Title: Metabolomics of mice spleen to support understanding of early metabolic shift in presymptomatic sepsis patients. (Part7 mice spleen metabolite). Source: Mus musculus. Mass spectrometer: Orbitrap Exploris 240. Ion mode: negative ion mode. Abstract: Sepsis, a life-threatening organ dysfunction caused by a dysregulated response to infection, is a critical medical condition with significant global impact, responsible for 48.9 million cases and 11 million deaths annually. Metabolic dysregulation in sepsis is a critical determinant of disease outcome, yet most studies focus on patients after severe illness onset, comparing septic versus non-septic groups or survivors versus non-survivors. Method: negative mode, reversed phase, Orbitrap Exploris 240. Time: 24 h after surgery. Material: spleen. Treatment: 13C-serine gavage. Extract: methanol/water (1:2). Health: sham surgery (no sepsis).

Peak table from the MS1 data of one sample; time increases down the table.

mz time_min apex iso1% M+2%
416.207 7.76 1.1e5 - -
348.220 7.76 6.0e4 - -
101.934 7.77 2.6e5 - -
101.941 7.77 2.6e5 - -
253.145 7.78 9.7e4 - -
219.952 7.78 7.1e4 - -
459.980 7.79 1.6e5 - -
470.838 7.79 6.7e4 - -
193.087 7.81 8.9e4 - -
396.960 7.83 3.2e5 - -
381.987 7.83 2.6e5 - -
451.970 7.83 1.6e5 - -
370.003 7.83 1.1e5 - -
355.029 7.83 8.2e4 - -
371.958 7.83 8.1e4 - -
676.797 7.83 7.0e4 - -
229.144 7.85 9.9e4 - -
223.902 7.85 8.8e4 - -
200.859 7.85 6.4e4 - -
219.951 7.86 7.6e4 - -
688.752 7.87 6.1e4 - -
315.182 7.89 9.4e4 - -
435.206 7.89 6.0e4 - -
488.238 7.90 3.4e5 - -
437.240 7.92 6.8e4 - -
428.070 7.97 2.7e5 22 -
438.099 7.97 2.3e5 - -
239.067 7.97 1.2e5 - -
418.041 7.97 9.6e4 - -
407.169 7.97 8.5e4 - -
420.038 7.97 6.4e4 - -
180.067 7.98 7.6e4 - -
473.996 7.99 9.1e4 34 -
435.206 7.99 8.7e4 - -
239.129 8.01 3.0e5 - -
331.249 8.03 2.9e5 - -
411.881 8.03 6.0e4 - -
429.988 8.05 1.0e5 - -
194.082 8.05 1.0e5 - -
316.875 8.05 7.2e4 - -
243.160 8.06 1.7e5 - -
474.835 8.06 1.5e5 - -
692.140 8.06 8.5e4 38 -
223.902 8.08 9.8e4 - -
435.206 8.09 1.4e5 - -
682.150 8.09 1.1e5 67 -
646.189 8.09 1.0e5 - -
421.227 8.09 9.7e4 - -
658.174 8.09 8.5e4 - -
219.951 8.09 7.8e4 - -
601.324 8.09 7.5e4 - -
462.889 8.09 7.3e4 38 -
390.044 8.11 3.0e5 23 -
380.015 8.11 2.4e5 - -
344.038 8.11 1.5e5 - -
334.010 8.11 1.4e5 - -
227.165 8.11 1.4e5 - -
362.049 8.11 1.0e5 - -
382.012 8.11 9.2e4 - -
394.085 8.11 8.2e4 - -
336.026 8.11 7.5e4 - -
346.054 8.12 1.2e5 - -
411.305 8.13 8.4e4 - -
792.690 8.17 1.0e5 - -
219.950 8.18 8.8e4 - -
453.787 8.18 6.1e4 - -
328.827 8.19 1.0e5 - -
123.878 8.22 9.3e4 - -
602.793 8.22 8.6e4 - -
384.861 8.22 6.9e4 - -
194.082 8.23 3.1e5 - -
102.934 8.23 7.8e4 - -
223.902 8.24 1.2e5 - -
176.909 8.24 8.9e4 - -
375.843 8.25 6.3e4 - -
622.761 8.25 6.1e4 - -
470.979 8.28 1.8e5 - -
456.006 8.28 1.2e5 - -
525.989 8.28 8.4e4 - -
446.906 8.28 6.1e4 - -
183.848 8.29 1.7e5 - -
530.866 8.29 6.4e4 - -
129.976 8.30 1.0e5 - -
462.805 8.30 8.3e4 - -
540.822 8.32 2.1e5 - -
219.951 8.33 8.9e4 - -
608.809 8.34 1.1e5 - -
396.891 8.34 8.3e4 - -
193.877 8.35 2.0e5 - -
524.849 8.36 1.2e5 - -
185.845 8.36 1.1e5 - -
213.873 8.36 7.9e4 - -
592.837 8.36 7.0e4 - -
102.934 8.36 6.7e4 - -
394.890 8.37 4.4e5 - -
219.950 8.37 8.6e4 - -
384.935 8.37 6.0e4 - -
686.752 8.39 8.0e4 - -
378.918 8.40 1.2e5 - -
310.931 8.40 9.4e4 - -
